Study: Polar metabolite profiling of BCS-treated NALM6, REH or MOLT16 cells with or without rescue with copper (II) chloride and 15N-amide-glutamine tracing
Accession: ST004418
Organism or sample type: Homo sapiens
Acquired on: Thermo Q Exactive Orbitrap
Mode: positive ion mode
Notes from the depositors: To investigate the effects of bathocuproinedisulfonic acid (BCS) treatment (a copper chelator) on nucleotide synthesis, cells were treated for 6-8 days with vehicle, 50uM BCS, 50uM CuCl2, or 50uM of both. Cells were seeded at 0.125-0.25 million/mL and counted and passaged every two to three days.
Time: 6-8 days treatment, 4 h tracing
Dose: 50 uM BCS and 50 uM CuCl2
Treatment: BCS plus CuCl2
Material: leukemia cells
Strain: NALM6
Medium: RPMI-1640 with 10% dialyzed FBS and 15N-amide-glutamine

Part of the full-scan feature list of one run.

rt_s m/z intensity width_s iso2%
674 428.035 3.3e5 27 -
674 277.066 2.3e5 35 -
674 305.049 1.5e5 24 -
674 367.086 1.2e5 31 -
674 229.034 7.5e4 9 -
674 547.953 7.2e4 9 -
674 364.066 6.7e4 13 -
674 346.087 6.6e4 40 -
676 441.065 1.4e5 37 -
676 367.055 1.1e5 9 -
676 233.015 6.8e4 13 -
677 280.065 3.0e5 22 -
677 234.041 1.5e5 51 -
677 438.123 1.2e5 31 -
677 317.060 1.1e5 16 -
677 251.068 8.8e4 57 -
679 381.079 7.4e4 9 -
680 251.087 3.2e5 19 -
680 335.071 2.8e5 15 -
680 382.077 2.6e5 19 -
680 744.081 8.2e4 9 -
680 160.133 6.8e4 456 -
682 178.048 4.4e5 12 -
682 387.063 2.1e5 45 -
682 363.066 2.0e5 18 -
682 359.069 1.3e5 15 -
682 206.114 1.1e5 24 -
682 123.100 7.9e4 93 -
682 302.049 7.6e4 74 -
682 449.103 6.4e4 16 -
683 442.062 6.0e5 40 -
683 319.112 2.2e5 15 -
683 200.030 2.2e5 12 -
683 308.060 1.7e5 32 -
683 377.165 9.5e4 101 -
685 229.045 5.6e5 42 -
685 447.018 3.5e5 28 -
685 391.043 3.1e5 16 -
685 269.037 2.6e5 12 -
685 314.107 2.1e5 33 -
